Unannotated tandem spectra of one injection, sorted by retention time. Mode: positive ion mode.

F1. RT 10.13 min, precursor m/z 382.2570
365.233 3
347.220 10
341.208 3
333.204 7
315.195 14
305.209 13
297.183 8
294.074 3
287.198 13
277.215 38
275.200 6
273.184 4
269.189 7
259.205 7
259.168 8
231.174 3
228.195 3
226.179 3
221.189 11
215.142 3
203.142 37
187.147 22
175.148 10
173.132 4
161.131 15
159.116 6
155.106 100
145.101 10
137.096 9
133.101 4
121.101 8
119.085 4
113.096 4
109.101 3
95.085 11
81.070 6

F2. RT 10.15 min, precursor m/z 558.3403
541.314 100
523.304 95
505.296 9
491.278 36
466.271 9
425.229 12
423.214 6
391.189 7
355.168 5
315.158 13
297.148 9
275.126 13
257.117 10
245.116 16
229.158 9
219.173 7
215.069 6
201.163 13
189.126 9
187.147 9
177.127 8
175.111 7
161.132 17
159.116 43
157.101 15
147.116 6
145.101 6
133.101 6
131.085 16
121.100 13
119.085 10
107.085 7
105.069 7
99.080 23
97.064 7
93.070 10

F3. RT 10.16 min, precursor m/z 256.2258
256.226 43
239.200 10
238.215 6
221.189 37
203.178 45
196.242 6
165.128 9
161.132 12
151.111 10
147.116 35
139.111 12
137.132 12
137.096 8
133.101 29
125.095 9
123.116 31
121.101 54
119.085 7
111.116 27
109.101 51
107.085 13
97.101 60
95.085 100
93.070 7
91.054 7
85.065 9
83.085 49
81.070 66
77.064 5

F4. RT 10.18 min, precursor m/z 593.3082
593.310 77
575.300 18
561.282 14
547.299 11
543.272 24
525.259 13
497.266 15
383.185 16
367.152 7
323.162 13
251.141 12
229.121 14
213.126 14
211.111 13
203.142 25
201.126 23
191.107 11
187.147 23
185.132 48
183.116 12
175.111 19
173.095 17
161.132 100
159.116 38
157.100 28
145.101 16
143.085 12
135.116 8
133.101 26
131.085 13
121.101 17
119.085 38
107.085 15
105.069 19
95.085 14
93.069 13

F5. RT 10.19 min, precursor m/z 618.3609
601.335 74
583.325 51
569.309 81
555.289 15
551.299 57
537.282 66
519.272 50
509.290 14
491.278 14
477.261 22
323.185 18
305.172 28
291.158 100
273.147 98
255.136 17
247.132 93
245.153 26
231.137 68
231.102 14
229.122 13
219.138 19
205.158 25
203.142 44
201.126 22
187.147 25
185.132 17
175.111 38
173.132 13
163.147 11
161.132 29
159.116 28
157.100 13
147.116 13
145.101 13
121.101 16
105.069 14

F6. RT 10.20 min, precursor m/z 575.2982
575.299 15
557.288 3
529.294 16
497.266 9
471.253 16
439.222 9
421.215 4
383.185 18
367.189 100
365.174 7
351.157 11
335.163 50
333.146 7
317.152 16
307.168 8
293.114 3
239.069 4
203.069 4
187.148 7
185.132 9
183.116 8
179.106 3
175.111 8
161.132 11
159.116 13
157.101 6
151.038 15
135.116 3
135.080 9
133.101 3
121.100 3
121.064 7
119.085 7
109.101 4
105.070 6
95.085 7

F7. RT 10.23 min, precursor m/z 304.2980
304.298 100
212.236 23
91.054 40
80.049 3

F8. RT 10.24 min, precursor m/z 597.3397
579.331 42
561.320 21
547.303 31
535.338 53
529.292 22
511.280 16
429.225 18
229.158 27
227.142 32
213.127 16
205.158 37
203.143 18
201.127 22
189.163 41
187.147 100
185.132 54
175.111 52
173.095 15
163.148 55
161.132 28
159.116 34
157.101 32
149.096 17
147.116 38
145.100 36
135.116 17
135.080 15
131.085 17
123.116 28
121.101 36
119.085 31
109.064 15
107.085 39
105.069 19
93.069 32
81.070 23

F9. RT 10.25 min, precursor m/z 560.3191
543.293 84
525.282 100
511.265 3
493.256 36
461.231 6
452.255 6
451.245 24
423.214 5
415.224 5
317.138 6
303.121 26
285.111 10
275.126 13
261.110 12
257.115 21
243.101 15
221.153 10
217.121 8
203.105 5
189.127 30
185.095 9
177.127 7
175.111 33
161.132 23
159.116 31
157.101 9
149.132 3
147.116 14
145.101 5
131.085 15
121.101 11
121.064 6
119.085 12
107.085 5
105.069 5
93.069 11

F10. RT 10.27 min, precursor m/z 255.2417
255.242 42
156.138 11
130.158 100

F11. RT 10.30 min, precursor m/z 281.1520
281.151 59
263.142 89
249.184 13
249.148 16
248.118 4
235.147 4
235.110 5
221.189 3
193.121 3
175.075 100
165.090 3
161.131 3
119.085 5
109.100 3
105.033 5
91.054 3
85.065 6
81.070 3

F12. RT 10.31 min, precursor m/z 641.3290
641.329 99
623.319 34
609.303 19
605.303 21
591.296 36
573.285 32
255.137 22
245.116 19
229.121 26
215.107 18
213.126 33
213.090 28
211.111 24
205.158 18
197.095 18
189.163 100
189.127 17
187.147 52
185.096 21
175.111 24
163.147 65
161.132 39
159.116 25
159.080 37
157.100 18
149.132 18
147.116 31
145.100 36
123.116 17
121.101 42
119.085 19
109.064 33
107.085 46
105.069 26
93.069 27
81.070 19

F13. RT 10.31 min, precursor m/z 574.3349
557.308 100
539.298 96
525.285 5
507.272 36
475.247 8
423.215 6
331.151 5
317.137 24
299.126 27
275.126 15
273.147 5
271.131 12
257.116 10
255.136 5
245.116 7
235.168 12
231.137 12
203.142 35
189.127 8
187.147 5
185.132 8
185.095 6
177.127 8
175.147 11
175.111 9
161.132 16
161.096 6
159.116 34
157.100 12
149.132 6
145.101 5
131.085 13
121.101 17
119.085 8
99.044 7
93.070 7

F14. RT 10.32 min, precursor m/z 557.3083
557.309 82
539.298 100
507.272 44
475.246 11
317.137 29
299.126 31
275.126 21
273.147 8
271.132 11
257.116 8
245.116 9
235.168 15
231.137 13
229.121 12
227.142 7
203.142 43
201.127 8
189.127 11
187.147 8
185.131 12
185.095 8
177.127 12
175.148 14
175.111 15
161.132 26
159.116 40
157.101 17
149.132 8
147.116 8
145.100 8
131.085 15
121.101 22
121.064 8
119.085 12
99.044 9
93.070 11

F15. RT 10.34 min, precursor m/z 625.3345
625.335 100
607.326 36
593.309 77
575.300 50
561.283 26
543.271 27
451.246 19
425.233 18
367.153 19
299.126 21
271.168 20
255.138 17
245.115 18
243.136 19
229.122 21
225.126 23
203.142 28
201.126 20
189.127 28
187.148 20
185.132 23
175.111 55
173.095 23
167.069 21
161.131 41
161.096 20
159.116 63
157.101 34
149.132 17
145.101 26
133.101 19
131.085 21
125.059 17
119.085 35
107.085 21
93.070 21

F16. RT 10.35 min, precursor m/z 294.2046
277.178 4
221.116 100
203.106 37
179.106 8
175.111 9
165.054 16
161.095 32

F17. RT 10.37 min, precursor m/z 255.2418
255.242 41
156.138 11
130.158 100

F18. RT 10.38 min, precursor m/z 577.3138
559.304 8
527.273 4
513.297 5
509.264 6
499.280 3
393.167 3
369.195 4
368.192 5
367.189 100
336.167 4
335.163 24
317.152 8
307.167 5
279.100 6
271.131 5
267.102 8
253.084 5
241.085 4
239.069 12
233.153 5
205.157 4
187.147 9
185.131 7
183.116 5
175.111 6
163.111 4
161.132 15
159.116 20
157.101 6
151.038 5
147.116 4
145.100 5
133.100 4
119.085 5
105.069 4
95.085 5

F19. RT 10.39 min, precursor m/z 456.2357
456.236 10
439.209 100
424.188 15
408.192 52
407.234 5
381.168 26
379.152 14
357.146 5
331.154 25
330.145 36
329.137 98
316.129 7
314.148 6
314.112 12
313.141 38
311.126 7
301.142 14
301.106 22
299.126 49
298.118 13
297.110 30
285.147 47
281.115 12
271.133 5
270.124 17
269.116 6
267.098 5
253.121 13
241.122 4
239.105 7
227.104 4
223.111 5
133.101 8
109.101 5
109.064 18
81.070 16

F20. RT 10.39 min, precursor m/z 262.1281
262.128 27
172.115 100
116.052 49

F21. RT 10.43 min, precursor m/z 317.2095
317.209 100
299.199 26
285.180 9
285.150 5
271.205 21
261.113 6
259.168 7
257.189 16
257.153 6
241.157 7
229.157 5
225.127 13
205.050 11
201.126 5
199.111 5
197.132 7
187.148 6
183.116 13
173.132 5
159.116 5
159.080 6
157.101 7
151.075 5
147.116 6
145.100 6
135.117 13
133.101 6
123.116 20
119.085 6
109.101 7
107.085 12
105.069 5
95.085 15
93.069 6
91.913 6
81.070 6

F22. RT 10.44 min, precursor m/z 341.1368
341.137 8
323.126 20
305.116 18
295.131 9
281.116 100
271.096 3
265.085 11
253.085 2
215.033 3
207.100 7
189.090 6
189.054 12
179.106 5
177.054 12
171.080 5
165.090 4
161.095 13
149.059 2
147.080 8
147.043 3
135.043 38
133.101 3
121.064 3
119.085 4
105.069 4

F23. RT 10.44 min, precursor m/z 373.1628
341.137 39
323.126 38
313.142 50
305.116 23
299.128 4
295.131 19
283.095 7
281.116 100
271.131 3
271.095 4
265.085 16
255.100 23
253.085 3
247.059 3
241.085 6
217.049 3
215.033 10
207.101 6
189.090 6
189.054 44
179.106 4
177.054 14
171.079 6
165.090 4
161.095 10
149.059 2
147.080 7
147.043 3
135.043 29
133.100 3
125.096 3
121.064 4
119.085 4
107.085 4
95.085 3
81.070 2

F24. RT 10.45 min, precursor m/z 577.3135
559.304 6
531.304 12
453.277 6
367.189 100
335.162 24
329.172 26
307.168 17
302.110 5
295.131 6
283.168 5
267.136 5
263.179 5
251.142 31
229.122 5
223.148 10
203.142 90
201.126 41
187.147 15
185.131 17
183.115 6
177.127 16
175.111 23
161.132 21
161.096 19
159.116 20
157.101 11
149.096 6
145.101 6
137.096 6
135.080 6
133.100 10
121.100 6
119.085 11
105.069 6
95.085 5
81.070 5

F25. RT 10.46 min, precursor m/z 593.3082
593.305 100
575.299 15
561.287 23
543.273 21
525.259 5
505.258 6
310.307 6
297.146 6
269.152 6
245.153 14
229.121 17
227.142 7
217.121 12
215.142 6
213.126 7
203.143 6
201.126 17
187.148 7
187.111 29
185.131 29
175.111 18
173.094 9
161.132 49
159.116 88
157.101 17
147.116 8
145.100 7
137.096 7
135.080 6
133.101 16
131.085 13
119.085 18
111.044 6
107.085 8
105.069 6
93.070 13

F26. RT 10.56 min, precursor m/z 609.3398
609.344 26
577.314 31
559.304 35
545.287 35
541.293 20
527.277 25
509.264 19
343.116 22
331.153 22
325.105 20
299.126 29
255.136 32
231.137 25
229.157 63
229.122 52
227.142 74
213.126 78
203.142 45
201.163 29
201.126 37
187.147 100
185.132 46
175.111 97
173.095 27
161.132 87
161.096 21
159.116 41
157.100 31
147.080 20
145.100 64
133.100 24
131.085 20
119.085 37
109.064 32
105.069 28
85.065 35

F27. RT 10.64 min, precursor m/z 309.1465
309.148 35
292.126 2
291.137 16
281.117 3
267.100 19
253.085 9
241.085 7
229.085 4
227.069 25
215.069 5
203.069 15
189.054 100
177.054 3
175.111 43
173.095 3
163.038 2
147.116 4
147.043 2
135.043 9
133.101 17
121.101 85
121.064 6
119.085 3
109.100 3
107.085 14
105.069 11
95.085 4
93.070 9
91.054 4
81.069 2

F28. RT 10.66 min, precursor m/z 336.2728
319.246 6
179.091 30
151.096 6
147.064 3
119.070 3
117.054 100
107.070 5
103.075 2
103.038 2
89.059 6
87.044 5
85.101 17

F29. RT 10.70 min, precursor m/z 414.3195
414.315 2
397.293 11
337.141 3
327.077 3
291.230 7
271.153 100
247.205 4
227.127 3
226.179 3
209.116 12
183.100 4
177.112 8
165.090 45
147.080 6
133.085 24
121.064 63
119.085 2
95.049 2
93.070 8
89.059 43
85.101 19

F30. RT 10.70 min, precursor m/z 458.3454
441.318 39
317.285 2
315.179 97
304.195 3
291.230 30
271.153 3
247.204 21
240.198 2
227.127 3
224.871 2
209.117 19
177.112 13
165.090 65
163.111 3
149.095 13
147.080 9
135.080 10
133.085 65
121.100 4
121.064 92
119.085 3
109.100 4
107.085 3
107.048 2
97.101 3
95.085 9
95.049 2
93.069 10
91.054 4
89.059 100
85.101 22
83.085 2
81.070 3

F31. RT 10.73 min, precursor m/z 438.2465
393.226 14
389.193 4
385.199 4
361.198 21
343.188 8
333.204 11
329.175 10
325.178 9
315.192 8
311.161 5
305.211 8
301.178 11
297.180 4
283.168 8
273.184 4
267.143 20
245.153 9
241.158 4
231.137 4
227.200 12
215.178 7
211.132 9
203.142 11
181.085 35
175.148 23
173.132 4
161.080 7
147.116 5
133.100 4
133.086 14
119.085 13
117.054 100
105.069 5
95.085 7
89.059 11
85.101 25

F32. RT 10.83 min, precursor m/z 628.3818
611.356 85
593.341 24
579.330 52
561.321 32
551.325 27
547.303 26
543.305 20
529.293 20
299.126 20
279.137 36
255.136 45
231.137 21
229.158 56
229.123 23
227.142 35
217.122 33
213.127 22
203.142 25
201.163 25
201.128 24
189.163 40
187.147 100
185.132 37
185.096 52
175.111 42
163.147 37
161.132 55
159.116 84
157.101 41
147.116 24
145.101 28
131.085 22
121.101 26
119.085 23
109.064 23
105.069 32

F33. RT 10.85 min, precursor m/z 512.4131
495.386 15
447.343 2
327.199 9
301.272 5
283.174 3
257.246 8
239.148 2
221.137 3
213.221 3
187.147 3
177.111 17
169.195 3
133.085 55
117.090 6
111.116 3
99.116 2
97.101 5
89.059 100
87.044 4
85.101 18

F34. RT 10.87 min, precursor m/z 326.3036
326.307 68
309.278 30
303.055 22
291.267 46
281.282 19
273.257 39
263.271 7
261.893 17
226.068 29
206.099 48
179.142 10
175.148 8
165.126 7
163.147 8
161.132 10
155.143 34
151.112 18
147.116 21
137.132 21
135.116 31
133.100 19
125.132 24
125.095 7
124.021 23
123.116 9
121.101 38
111.116 53
109.101 29
107.085 9
97.101 100
95.085 84
93.069 17
85.101 34
85.064 7
83.085 73
81.070 82

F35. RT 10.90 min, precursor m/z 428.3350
428.329 8
352.320 16
351.231 10
336.324 43
335.293 64
319.298 67
317.283 7
311.294 10
301.287 25
271.152 23
226.181 7
175.147 9
163.148 17
161.132 9
149.132 7
147.116 20
137.131 10
135.116 24
133.101 10
133.085 7
123.116 31
121.100 37
121.064 10
119.085 9
111.116 9
111.080 7
109.101 54
107.085 17
97.101 46
95.085 100
93.070 21
91.054 7
89.059 17
85.101 17
83.085 40
81.070 72

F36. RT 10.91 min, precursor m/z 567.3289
567.327 20
549.318 10
517.294 15
331.188 7
331.152 86
317.135 9
299.161 13
299.126 43
287.162 18
281.116 19
273.149 8
271.166 7
255.136 35
253.121 19
231.137 16
227.141 9
209.132 18
203.143 36
187.147 18
187.110 16
185.131 87
185.096 9
183.116 8
161.132 30
159.116 34
157.101 100
145.101 28
143.085 17
137.059 8
135.043 7
121.101 8
119.085 17
113.023 16
107.085 8
105.069 9
97.028 8

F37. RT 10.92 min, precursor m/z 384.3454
352.320 67
335.293 100
317.282 14
307.298 5
299.272 4
243.194 7
242.210 4
228.195 40
226.180 14
212.200 4
196.169 6
187.148 5
180.175 5
179.178 4
173.132 4
165.163 4
163.148 7
161.132 8
149.132 5
147.116 4
143.142 4
141.127 4
137.132 7
135.116 8
133.101 6
123.116 14
121.101 12
111.116 17
109.101 29
107.085 6
97.101 12
95.085 44
93.070 6
83.085 13
81.070 36
79.054 4

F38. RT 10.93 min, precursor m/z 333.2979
151.096 65
133.085 17
107.070 7
99.117 3
89.059 100
85.101 45

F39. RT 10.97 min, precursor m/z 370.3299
370.331 22
339.172 3
335.293 9
309.277 19
136.042 2
106.086 100
95.085 3
88.075 66
83.085 3
81.070 2

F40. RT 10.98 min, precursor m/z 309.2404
291.264 5
291.232 5
277.215 100
267.100 5
259.204 5
241.194 5
231.209 15
175.147 5
171.115 9
165.126 11
163.147 6
161.132 22
151.111 23
149.132 15
147.116 17
135.116 18
135.080 5
133.100 23
131.085 4
125.096 15
123.116 13
121.101 23
119.085 11
109.101 22
107.085 25
105.069 18
97.101 12
95.085 31
95.049 18
93.070 30
91.913 4
91.054 13
83.085 14
81.070 32
81.033 5
79.054 14

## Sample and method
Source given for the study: environmental samples
MS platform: Q Exactive
Preparation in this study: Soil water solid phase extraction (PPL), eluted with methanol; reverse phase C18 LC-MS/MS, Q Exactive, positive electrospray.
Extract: solid phase extraction (PPL), methanol
Method: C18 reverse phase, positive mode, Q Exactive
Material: soil dissolved organic matter
Setting: Amazon rain-forest soil
Title: Soil DOM
Keywords: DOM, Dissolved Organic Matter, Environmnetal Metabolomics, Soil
